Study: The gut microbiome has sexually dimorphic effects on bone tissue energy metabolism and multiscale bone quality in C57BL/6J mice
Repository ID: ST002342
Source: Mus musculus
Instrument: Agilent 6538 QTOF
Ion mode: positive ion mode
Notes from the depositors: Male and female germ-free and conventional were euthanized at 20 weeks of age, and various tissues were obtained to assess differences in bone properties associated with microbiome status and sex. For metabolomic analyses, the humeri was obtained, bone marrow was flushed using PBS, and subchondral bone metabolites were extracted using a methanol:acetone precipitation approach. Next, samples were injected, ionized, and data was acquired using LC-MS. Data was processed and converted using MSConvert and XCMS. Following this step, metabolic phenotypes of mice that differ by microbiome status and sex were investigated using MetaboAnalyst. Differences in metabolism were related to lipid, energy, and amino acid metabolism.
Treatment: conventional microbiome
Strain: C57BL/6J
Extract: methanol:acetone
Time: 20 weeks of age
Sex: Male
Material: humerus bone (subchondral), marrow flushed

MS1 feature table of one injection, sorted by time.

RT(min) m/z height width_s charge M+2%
23.68 104.954 2.5e3 8 - -
23.70 162.012 2.2e3 64 - -
23.73 124.148 3.9e3 14 - -
23.73 598.833 1.8e3 25 - -
23.75 289.119 2.7e3 23 - -
23.77 437.190 3.2e3 11 - -
23.77 282.271 2.2e3 20 - -
23.79 104.958 3.8e3 75 - -
23.79 198.121 3.7e3 12 - -
23.82 126.973 3.0e3 10 - -
23.86 162.996 5.0e3 20 - -
23.86 349.176 1.9e3 60 - -
23.86 252.965 1.5e3 20 - -
23.86 240.171 1.5e3 7 - -
23.91 437.183 3.7e3 69 - -
23.91 282.277 2.0e3 7 - -
23.93 166.128 3.6e3 7 - -
23.93 368.417 1.8e3 10 - -
23.95 298.965 3.6e3 87 - -
23.98 420.882 4.8e3 31 - -
24.00 542.919 1.9e3 52 - -
24.00 369.252 1.6e3 11 - -
24.02 231.058 2.6e3 12 - -
24.02 289.155 1.6e3 12 - -
24.04 1110.774 1.9e3 25 - -
24.07 126.969 3.4e3 29 - -
24.11 447.901 2.2e3 25 - -
24.16 515.882 2.0e3 41 - -
24.16 828.792 2.0e3 12 - -
24.16 678.892 1.7e3 14 - -
24.18 226.210 1.8e3 15 - -
24.20 116.102 2.3e3 15 - -
24.20 269.985 2.1e3 15 - -
24.20 171.182 2.0e3 29 - -
24.20 213.139 1.6e3 18 - -
24.23 305.148 4.5e3 23 - -
24.23 166.128 4.0e3 12 - -
24.23 336.918 3.0e3 35 - -
24.23 106.955 2.3e3 7 - -
24.23 746.881 1.4e3 18 - -
24.25 242.922 2.8e3 79 - -
24.25 102.215 1.3e3 10 - -
24.29 291.110 1.8e3 11 - -
24.32 284.907 2.0e3 52 - -
24.34 269.991 3.3e3 49 - -
24.36 213.144 2.1e3 7 - -
24.36 215.119 1.6e3 20 - -
24.38 268.257 1.6e3 16 - -
24.38 102.285 1.2e3 18 - -
24.41 139.100 2.7e3 29 - -
24.43 217.103 5.9e3 5 - -
24.43 231.053 2.9e3 46 - -
24.43 284.326 1.6e3 14 - -
24.43 254.244 1.5e3 11 - -
24.45 389.243 1.7e3 19 - -
24.45 282.277 1.5e3 16 - -
24.45 102.232 1.3e3 8 - -
24.47 404.912 2.7e3 8 - -
24.47 556.856 2.3e3 15 - -
24.47 678.892 1.5e3 18 - -
24.47 1110.768 1.4e3 15 - -
24.50 226.210 1.8e3 7 - -
24.50 102.278 1.2e3 16 - -
24.52 676.864 2.2e3 18 - -
24.52 289.125 1.8e3 10 - -
24.52 291.110 1.8e3 12 - -
24.54 744.839 1.9e3 11 - -
24.59 447.894 1.8e3 8 - -
24.61 200.945 3.5e3 14 - -
24.61 269.985 3.1e3 29 - -
24.61 291.116 2.4e3 12 - -
24.61 404.905 2.2e3 18 - -
24.61 268.257 1.6e3 15 - -
24.61 104.133 1.5e3 15 - -
24.61 102.222 1.3e3 7 - -
24.63 556.848 2.0e3 15 - -
24.63 102.281 1.4e3 20 - -
24.66 190.039 2.2e3 42 - -
24.66 106.955 1.8e3 16 - -
24.66 787.831 1.3e3 23 - -
24.68 702.859 5.2e3 20 - -
24.68 274.058 1.8e3 18 - -
24.68 610.902 1.8e3 15 - -
24.68 169.168 1.6e3 22 - -
24.72 305.154 4.1e3 10 - -
24.72 288.150 2.2e3 38 - -
24.75 102.215 1.5e3 12 - -
24.79 217.097 6.1e3 20 - -
24.79 133.956 1.8e3 8 - -
24.82 315.187 1.8e3 16 - -
24.82 146.999 1.5e3 15 - -
